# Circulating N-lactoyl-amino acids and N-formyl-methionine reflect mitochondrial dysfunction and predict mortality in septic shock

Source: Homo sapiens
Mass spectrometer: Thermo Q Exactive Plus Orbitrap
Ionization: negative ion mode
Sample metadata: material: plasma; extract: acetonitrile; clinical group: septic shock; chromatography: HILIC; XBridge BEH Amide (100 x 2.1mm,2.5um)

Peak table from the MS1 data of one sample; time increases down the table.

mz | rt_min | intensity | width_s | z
334.838 | 5.67 | 1.4e5 | 6 | -
92.026 | 5.67 | 9.5e4 | 7 | -
159.030 | 5.67 | 6.8e4 | 5 | -
87.020 | 5.67 | 6.5e4 | 6 | -
140.033 | 5.69 | 3.0e5 | 3 | -
294.960 | 5.69 | 2.7e5 | 5 | -
95.025 | 5.69 | 1.2e5 | 9 | -
112.040 | 5.69 | 6.1e4 | 7 | -
102.020 | 5.69 | 5.3e4 | 7 | -
336.971 | 5.71 | 7.5e5 | 6 | -
508.964 | 5.72 | 5.9e5 | 5 | -
446.064 | 5.72 | 5.0e5 | 7 | -
524.996 | 5.72 | 4.8e5 | 8 | -
419.063 | 5.72 | 4.6e5 | 6 | -
334.049 | 5.72 | 2.4e5 | 5 | -
140.993 | 5.74 | 9.1e5 | 6 | -
116.972 | 5.74 | 8.5e5 | 37 | -
672.971 | 5.74 | 5.5e5 | 7 | -
141.933 | 5.74 | 5.2e5 | 13 | -
140.110 | 5.74 | 4.9e5 | 6 | -
813.015 | 5.74 | 4.4e5 | 9 | -
754.974 | 5.74 | 4.0e5 | 8 | -
222.982 | 5.74 | 1.9e5 | 11 | -
223.029 | 5.76 | 8.7e5 | 15 | -
650.053 | 5.76 | 7.3e5 | 6 | -
566.043 | 5.76 | 7.3e5 | 6 | -
305.047 | 5.76 | 6.9e5 | 34 | -
648.046 | 5.76 | 4.0e5 | 6 | -
732.056 | 5.76 | 3.8e5 | 6 | -
862.506 | 5.76 | 3.2e5 | 8 | -
198.027 | 5.76 | 2.0e5 | 5 | -
223.035 | 5.78 | 5.0e5 | 36 | -
79.451 | 5.78 | 3.9e5 | 11 | -
986.012 | 5.78 | 3.7e5 | 8 | -
944.006 | 5.78 | 3.2e5 | 15 | -
444.985 | 5.78 | 1.7e5 | 9 | -
768.021 | 5.80 | 6.7e5 | 9 | -
932.025 | 5.80 | 3.0e5 | 10 | -
554.040 | 5.80 | 3.0e5 | 15 | -
897.508 | 5.80 | 2.9e5 | 34 | -
809.523 | 5.80 | 2.8e5 | 14 | -
88.563 | 5.80 | 2.1e5 | 6 | -
73.002 | 5.80 | 2.0e5 | 6 | -
70.340 | 5.82 | 8.8e5 | 22 | -
455.014 | 5.82 | 8.5e5 | 34 | -
305.000 | 5.82 | 5.4e5 | 33 | -
155.033 | 5.82 | 4.4e5 | 36 | -
223.005 | 5.82 | 4.1e5 | 32 | -
113.993 | 5.82 | 3.9e5 | 32 | -
891.024 | 5.82 | 3.8e5 | 15 | -
821.504 | 5.82 | 3.0e5 | 9 | -
70.451 | 5.82 | 1.5e5 | 26 | -
780.000 | 5.84 | 7.7e5 | 8 | -
534.017 | 5.84 | 5.5e5 | 23 | -
727.521 | 5.84 | 2.6e5 | 14 | -
973.027 | 5.84 | 2.5e5 | 14 | -
770.976 | 5.84 | 2.1e5 | 7 | -
126.006 | 5.84 | 1.9e5 | 32 | -
686.521 | 5.84 | 1.8e5 | 10 | -
82.114 | 5.84 | 1.7e5 | 22 | -
727.020 | 5.86 | 6.6e5 | 15 | -
862.003 | 5.86 | 6.0e5 | 11 | -
341.109 | 5.86 | 5.9e5 | 5 | -
809.022 | 5.86 | 5.2e5 | 11 | -
308.031 | 5.86 | 4.6e5 | 33 | -
850.525 | 5.86 | 3.4e5 | 16 | -
97.027 | 5.86 | 3.4e5 | 11 | -
362.982 | 5.86 | 2.6e5 | 9 | -
302.137 | 5.86 | 2.4e5 | 16 | -
224.848 | 5.86 | 2.1e5 | 29 | -
307.950 | 5.86 | 1.9e5 | 25 | -
140.993 | 5.88 | 8.6e5 | 3 | -
127.997 | 5.88 | 7.6e5 | 28 | -
619.020 | 5.88 | 3.0e5 | 33 | -
141.137 | 5.88 | 2.3e5 | 33 | -
181.014 | 5.88 | 2.2e5 | 9 | -
495.056 | 5.90 | 7.2e5 | 5 | -
801.087 | 5.90 | 7.2e5 | 5 | -
210.050 | 5.90 | 6.5e5 | 6 | -
128.035 | 5.90 | 5.8e5 | 7 | -
577.059 | 5.90 | 5.6e5 | 5 | -
743.045 | 5.90 | 3.4e5 | 7 | -
91.030 | 5.90 | 2.0e5 | 9 | -
117.259 | 5.90 | 1.5e5 | 11 | -
413.053 | 5.92 | 8.8e5 | 6 | -
661.042 | 5.92 | 4.5e5 | 5 | -
616.019 | 5.92 | 2.7e5 | 22 | -
118.969 | 5.92 | 2.4e5 | 34 | -
263.020 | 5.92 | 1.9e5 | 11 | -
141.041 | 5.93 | 8.3e5 | 18 | -
318.068 | 5.93 | 5.8e5 | 11 | -
400.071 | 5.93 | 2.9e5 | 11 | -
961.548 | 5.93 | 2.2e5 | 20 | 2
124.998 | 5.93 | 1.7e5 | 23 | -
927.970 | 5.93 | 1.7e5 | 17 | -
258.047 | 5.95 | 4.0e5 | 7 | -
340.050 | 5.95 | 2.9e5 | 9 | -
422.054 | 5.95 | 2.1e5 | 5 | -
141.935 | 5.97 | 9.2e5 | 21 | -
140.992 | 5.97 | 9.1e5 | 6 | -
140.108 | 5.97 | 9.1e5 | 29 | -
350.045 | 5.97 | 8.2e5 | 7 | -
432.048 | 5.97 | 7.3e5 | 6 | -
141.038 | 5.97 | 6.8e5 | 24 | -
514.050 | 5.97 | 4.5e5 | 8 | -
681.066 | 5.97 | 3.4e5 | 7 | -
482.074 | 5.97 | 2.3e5 | 10 | -
126.017 | 5.97 | 1.7e5 | 8 | -
109.986 | 5.97 | 1.0e5 | 11 | -
268.042 | 5.99 | 9.2e5 | 7 | -
141.005 | 5.99 | 8.7e5 | 9 | -
517.060 | 5.99 | 8.3e5 | 7 | -
141.031 | 5.99 | 6.5e5 | 9 | -
211.030 | 5.99 | 4.5e5 | 5 | -
599.064 | 5.99 | 4.5e5 | 8 | -
140.905 | 5.99 | 3.2e5 | 21 | -
596.054 | 5.99 | 2.7e5 | 8 | -
821.503 | 5.99 | 2.2e5 | 6 | -
293.034 | 5.99 | 2.0e5 | 7 | -
140.986 | 5.99 | 1.6e5 | 9 | -
95.025 | 5.99 | 1.4e5 | 14 | -
377.055 | 6.01 | 6.4e5 | 7 | -
295.052 | 6.01 | 5.0e5 | 8 | -
459.059 | 6.01 | 4.4e5 | 6 | -
140.979 | 6.01 | 2.7e5 | 24 | -
879.545 | 6.01 | 2.7e5 | 20 | -
98.025 | 6.01 | 2.6e5 | 67 | -
113.036 | 6.01 | 2.1e5 | 5 | -
235.031 | 6.01 | 1.7e5 | 7 | -
176.044 | 6.01 | 1.7e5 | 11 | -
247.985 | 6.01 | 1.6e5 | 14 | -
639.956 | 6.03 | 2.2e5 | 9 | -
222.984 | 6.03 | 1.9e5 | 7 | -
698.999 | 6.03 | 1.5e5 | 8 | -
319.052 | 6.05 | 9.0e5 | 5 | -
193.035 | 6.05 | 5.5e5 | 5 | -
401.056 | 6.05 | 3.0e5 | 5 | -
305.082 | 6.05 | 1.7e5 | 7 | -
73.002 | 6.07 | 1.6e5 | 11 | -
328.000 | 6.07 | 1.6e5 | 28 | -
168.028 | 6.09 | 5.5e5 | 5 | -
228.049 | 6.09 | 3.7e5 | 5 | -
204.970 | 6.09 | 1.6e5 | 9 | -
131.083 | 6.11 | 7.9e5 | 5 | -
338.095 | 6.11 | 5.2e5 | 5 | -
128.005 | 6.11 | 2.6e5 | 36 | -
96.009 | 6.11 | 1.7e5 | 7 | -
329.988 | 6.11 | 1.5e5 | 8 | -
304.844 | 6.13 | 2.7e5 | 7 | -
183.014 | 6.13 | 2.7e5 | 37 | -
774.941 | 6.13 | 2.3e5 | 6 | -
141.029 | 6.15 | 8.2e5 | 36 | -
545.973 | 6.15 | 4.2e5 | 17 | -
106.986 | 6.15 | 3.7e5 | 21 | -
511.026 | 6.15 | 2.6e5 | 30 | -
504.971 | 6.15 | 2.1e5 | 13 | -
226.027 | 6.15 | 1.8e5 | 22 | -
302.140 | 6.15 | 1.6e5 | 14 | -
885.964 | 6.16 | 5.5e5 | 16 | -
860.995 | 6.16 | 5.5e5 | 13 | -
635.991 | 6.16 | 5.2e5 | 10 | -
79.451 | 6.16 | 4.1e5 | 11 | -
97.027 | 6.16 | 3.4e5 | 11 | -
280.979 | 6.16 | 2.7e5 | 32 | -
799.047 | 6.16 | 2.7e5 | 33 | -
699.000 | 6.16 | 2.5e5 | 8 | -
815.942 | 6.16 | 1.8e5 | 16 | -
354.016 | 6.16 | 1.6e5 | 8 | -
140.109 | 6.18 | 7.0e5 | 17 | -
305.052 | 6.18 | 4.5e5 | 33 | -
141.044 | 6.18 | 4.4e5 | 9 | -
575.495 | 6.18 | 4.4e5 | 8 | -
100.010 | 6.18 | 4.2e5 | 43 | -
780.503 | 6.18 | 4.0e5 | 9 | -
469.001 | 6.18 | 3.4e5 | 32 | -
966.959 | 6.18 | 2.9e5 | 21 | -
833.485 | 6.18 | 2.6e5 | 18 | -
616.020 | 6.18 | 2.4e5 | 7 | -
512.986 | 6.18 | 2.3e5 | 16 | -
938.947 | 6.18 | 2.1e5 | 16 | -
221.215 | 6.18 | 1.6e5 | 24 | -
141.936 | 6.20 | 6.4e5 | 15 | -
803.962 | 6.20 | 4.6e5 | 21 | -
721.959 | 6.20 | 4.6e5 | 15 | -
81.991 | 6.20 | 3.7e5 | 24 | -
140.009 | 6.20 | 2.4e5 | 37 | -
222.983 | 6.20 | 1.5e5 | 8 | -
862.002 | 6.22 | 7.5e5 | 8 | -
698.500 | 6.22 | 6.9e5 | 9 | -
533.991 | 6.22 | 5.6e5 | 11 | -
686.017 | 6.22 | 5.4e5 | 5 | -
873.984 | 6.22 | 5.0e5 | 9 | -
76.257 | 6.22 | 4.7e5 | 34 | -
144.025 | 6.22 | 4.7e5 | 36 | -
688.973 | 6.22 | 4.6e5 | 7 | -
838.042 | 6.22 | 4.5e5 | 7 | -
920.045 | 6.22 | 4.3e5 | 13 | -
645.016 | 6.22 | 4.0e5 | 9 | -
628.478 | 6.22 | 3.3e5 | 10 | -
792.483 | 6.22 | 3.2e5 | 22 | -
850.524 | 6.22 | 2.7e5 | 6 | -
884.956 | 6.22 | 2.7e5 | 15 | -
955.987 | 6.22 | 2.6e5 | 9 | -
70.451 | 6.22 | 2.2e5 | 5 | -
691.194 | 6.22 | 1.8e5 | 31 | -
74.025 | 6.22 | 1.6e5 | 17 | -
762.961 | 6.24 | 9.3e5 | 18 | 1
696.989 | 6.24 | 9.0e5 | 23 | -
70.340 | 6.24 | 9.0e5 | 6 | -
778.992 | 6.24 | 8.1e5 | 21 | -
832.983 | 6.24 | 7.9e5 | 9 | -
586.975 | 6.24 | 7.9e5 | 13 | -
657.498 | 6.24 | 7.0e5 | 8 | -
616.496 | 6.24 | 6.1e5 | 9 | -
880.047 | 6.24 | 5.9e5 | 10 | -
606.971 | 6.24 | 5.8e5 | 5 | -
537.017 | 6.24 | 5.3e5 | 34 | -
727.019 | 6.24 | 5.2e5 | 8 | 2
594.990 | 6.24 | 5.2e5 | 15 | -
914.985 | 6.24 | 4.7e5 | 10 | -
751.481 | 6.24 | 4.6e5 | 8 | -
821.504 | 6.24 | 4.1e5 | 6 | -
553.012 | 6.24 | 4.0e5 | 10 | -
729.975 | 6.24 | 3.9e5 | 9 | -
647.972 | 6.24 | 3.7e5 | 16 | -
553.988 | 6.24 | 3.6e5 | 28 | -
944.005 | 6.24 | 3.5e5 | 7 | -
967.968 | 6.24 | 3.4e5 | 9 | -
429.023 | 6.24 | 3.2e5 | 32 | -
96.759 | 6.24 | 3.0e5 | 34 | -
73.002 | 6.24 | 2.8e5 | 6 | -
676.993 | 6.24 | 2.2e5 | 10 | -
73.002 | 6.24 | 1.8e5 | 10 | -
117.259 | 6.24 | 1.7e5 | 16 | -
680.957 | 6.26 | 8.6e5 | 17 | -
802.953 | 6.26 | 2.7e5 | 11 | -
565.969 | 6.26 | 2.0e5 | 22 | -
272.012 | 6.26 | 1.6e5 | 21 | -
720.951 | 6.26 | 1.5e5 | 16 | -
532.983 | 6.28 | 9.2e5 | 22 | -
450.980 | 6.28 | 8.9e5 | 20 | -
140.999 | 6.28 | 7.7e5 | 8 | -
598.955 | 6.28 | 4.7e5 | 11 | -
516.952 | 6.28 | 1.6e5 | 8 | -
368.976 | 6.30 | 6.4e5 | 6 | -
101.025 | 6.30 | 5.5e5 | 29 | -
286.974 | 6.30 | 4.6e5 | 17 | -
663.047 | 6.30 | 4.0e5 | 5 | -
113.024 | 6.30 | 3.1e5 | 5 | -
341.109 | 6.30 | 2.9e5 | 3 | -
118.041 | 6.30 | 2.2e5 | 16 | -
80.012 | 6.30 | 2.1e5 | 3 | -
96.009 | 6.30 | 1.6e5 | 25 | -
111.020 | 6.30 | 1.3e5 | 3 | -
166.984 | 6.32 | 5.6e5 | 6 | -
457.030 | 6.32 | 4.1e5 | 5 | -
539.033 | 6.32 | 3.3e5 | 6 | 1
347.003 | 6.32 | 3.3e5 | 11 | -
160.061 | 6.32 | 2.4e5 | 3 | -
88.041 | 6.32 | 2.3e5 | 22 | -
121.044 | 6.32 | 1.4e5 | 7 | -
283.029 | 6.32 | 9.8e4 | 5 | -
117.929 | 6.32 | 9.3e4 | 21 | -
307.115 | 6.32 | 9.3e4 | 5 | -
316.115 | 6.32 | 8.1e4 | 6 | -
400.022 | 6.32 | 6.2e4 | 5 | -
92.035 | 6.34 | 8.8e5 | 508 | -
651.094 | 6.34 | 7.2e5 | 5 | -
261.073 | 6.34 | 7.2e5 | 5 | -
132.030 | 6.34 | 6.8e5 | 9 | -
146.046 | 6.34 | 6.2e5 | 5 | -
166.015 | 6.34 | 5.2e5 | 5 | -
147.030 | 6.34 | 4.9e5 | 6 | -
395.056 | 6.34 | 4.4e5 | 5 | 1
431.023 | 6.34 | 3.4e5 | 5 | -
341.999 | 6.34 | 3.2e5 | 3 | -
351.009 | 6.34 | 3.1e5 | 5 | -
122.025 | 6.34 | 2.9e5 | 5 | -
190.036 | 6.34 | 2.8e5 | 3 | -
117.016 | 6.34 | 2.7e5 | 6 | -
733.052 | 6.34 | 2.6e5 | 5 | -
293.176 | 6.34 | 2.1e5 | 5 | -
78.265 | 6.34 | 2.1e5 | 5 | -
201.025 | 6.34 | 2.1e5 | 6 | -
115.004 | 6.34 | 2.1e5 | 7 | -
255.233 | 6.34 | 2.0e5 | 222 | -
203.067 | 6.34 | 1.5e5 | 3 | -
88.988 | 6.34 | 1.4e5 | 3 | -
523.002 | 6.34 | 1.3e5 | 5 | -
562.995 | 6.34 | 1.1e5 | 5 | -
110.009 | 6.34 | 1.1e5 | 3 | -
268.055 | 6.34 | 1.0e5 | 5 | -
112.040 | 6.34 | 9.7e4 | 3 | -
129.092 | 6.34 | 6.3e4 | 21 | -
312.823 | 6.34 | 4.9e4 | 8 | -
135.027 | 6.36 | 3.4e5 | 7 | -
140.963 | 6.36 | 8.3e4 | 7 | -
84.991 | 6.36 | 5.8e4 | 8 | -
176.984 | 6.38 | 8.4e4 | 18 | -
103.004 | 6.38 | 7.4e4 | 22 | -
262.955 | 6.38 | 6.4e4 | 17 | -
152.046 | 6.38 | 5.6e4 | 18 | -
204.971 | 6.40 | 7.2e5 | 11 | -
112.937 | 6.40 | 6.9e5 | 6 | -
270.943 | 6.40 | 2.0e5 | 12 | -
144.976 | 6.40 | 1.5e5 | 14 | -
188.939 | 6.40 | 1.2e5 | 17 | -
162.960 | 6.40 | 1.1e5 | 12 | -
150.056 | 6.40 | 7.3e4 | 11 | -
134.047 | 6.40 | 5.5e4 | 16 | -
167.044 | 6.40 | 4.9e4 | 11 | -
539.974 | 6.40 | 4.3e4 | 7 | -
94.005 | 6.40 | 3.8e4 | 18 | -
130.041 | 6.40 | 3.4e4 | 16 | -
666.943 | 6.40 | 2.8e4 | 5 | -
100.986 | 6.42 | 8.6e5 | 17 | -
164.978 | 6.42 | 2.5e5 | 14 | -
450.980 | 6.42 | 2.2e5 | 10 | -
182.989 | 6.42 | 1.1e5 | 14 | -
392.938 | 6.42 | 1.0e5 | 9 | -
598.955 | 6.42 | 7.8e4 | 9 | -
622.916 | 6.42 | 6.4e4 | 7 | -
126.905 | 6.42 | 6.0e4 | 17 | -
196.983 | 6.42 | 5.4e4 | 17 | -
128.045 | 6.42 | 3.0e4 | 16 | -
233.078 | 6.44 | 6.3e5 | 7 | 1
215.067 | 6.44 | 4.3e5 | 7 | 1
255.060 | 6.44 | 2.6e5 | 6 | -
91.030 | 6.44 | 2.2e5 | 28 | -
255.048 | 6.44 | 1.4e5 | 6 | -
141.075 | 6.44 | 1.4e5 | 11 | -
277.042 | 6.44 | 9.3e4 | 6 | -
178.072 | 6.44 | 8.2e4 | 7 | -
540.913 | 6.44 | 7.8e4 | 9 | -
556.944 | 6.44 | 5.9e4 | 9 | -
157.994 | 6.44 | 4.5e4 | 19 | -
391.123 | 6.44 | 4.4e4 | 10 | -
122.968 | 6.44 | 4.3e4 | 9 | -
580.905 | 6.44 | 4.0e4 | 5 | -
359.045 | 6.44 | 3.4e4 | 5 | -
288.998 | 6.44 | 2.9e4 | 6 | -
353.149 | 6.46 | 6.6e5 | 16 | -
119.035 | 6.46 | 6.0e5 | 14 | -
185.076 | 6.46 | 4.5e5 | 12 | -
105.038 | 6.46 | 2.7e5 | 12 | -
229.093 | 6.46 | 2.6e5 | 12 | -
416.145 | 6.46 | 2.1e5 | 10 | -
508.219 | 6.46 | 1.7e5 | 10 | -
389.126 | 6.46 | 1.6e5 | 12 | -
435.152 | 6.46 | 9.7e4 | 11 | -
474.941 | 6.46 | 9.5e4 | 9 | -
285.989 | 6.46 | 9.1e4 | 13 | -
335.139 | 6.46 | 9.1e4 | 14 | -
123.048 | 6.46 | 7.3e4 | 11 | -
458.910 | 6.46 | 6.4e4 | 7 | -
646.877 | 6.46 | 4.1e4 | 6 | -
281.249 | 6.46 | 4.1e4 | 17 | -
638.948 | 6.46 | 3.8e4 | 5 | -
311.097 | 6.46 | 3.5e4 | 5 | -
84.029 | 6.46 | 3.0e4 | 7 | -
108.020 | 6.46 | 2.7e4 | 12 | -
352.946 | 6.48 | 2.2e5 | 10 | -
434.949 | 6.48 | 1.9e5 | 10 | -
310.935 | 6.48 | 1.0e5 | 10 | -
352.146 | 6.48 | 8.7e4 | 14 | -
376.907 | 6.48 | 4.2e4 | 7 | -
101.981 | 6.48 | 3.9e4 | 6 | -
415.141 | 6.48 | 3.8e4 | 7 | -
302.948 | 6.48 | 3.7e4 | 7 | -
287.977 | 6.48 | 3.2e4 | 7 | -
416.900 | 6.48 | 3.1e4 | 6 | -
172.958 | 6.50 | 9.2e5 | 10 | -
365.988 | 6.50 | 7.4e4 | 7 | -
232.979 | 6.50 | 6.5e4 | 9 | -
87.020 | 6.50 | 5.7e4 | 19 | -
232.925 | 6.50 | 5.2e4 | 6 | -
99.010 | 6.50 | 4.9e4 | 6 | -
344.006 | 6.52 | 4.1e5 | 7 | -
274.105 | 6.52 | 3.1e5 | 6 | -
318.020 | 6.52 | 7.8e4 | 7 | -
470.916 | 6.52 | 5.7e4 | 9 | -
171.139 | 6.52 | 3.8e4 | 15 | -
282.948 | 6.54 | 4.1e5 | 9 | -
261.073 | 6.54 | 1.5e5 | 6 | -
322.941 | 6.54 | 1.5e5 | 9 | -
236.078 | 6.54 | 1.2e5 | 11 | -
180.943 | 6.54 | 1.0e5 | 5 | -
306.910 | 6.54 | 1.0e5 | 9 | -
116.010 | 6.54 | 2.8e4 | 7 | -
178.963 | 6.56 | 9.3e5 | 6 | -
238.891 | 6.56 | 5.9e5 | 5 | -
190.036 | 6.56 | 5.6e5 | 5 | -
260.873 | 6.56 | 5.2e5 | 6 | -
88.988 | 6.56 | 5.2e5 | 5 | -
166.015 | 6.56 | 4.3e5 | 5 | -
336.859 | 6.56 | 4.1e5 | 4 | -
358.841 | 6.56 | 2.5e5 | 5 | -
342.876 | 6.56 | 2.5e5 | 6 | -
411.020 | 6.56 | 2.3e5 | 5 | 1
240.938 | 6.56 | 2.3e5 | 9 | -
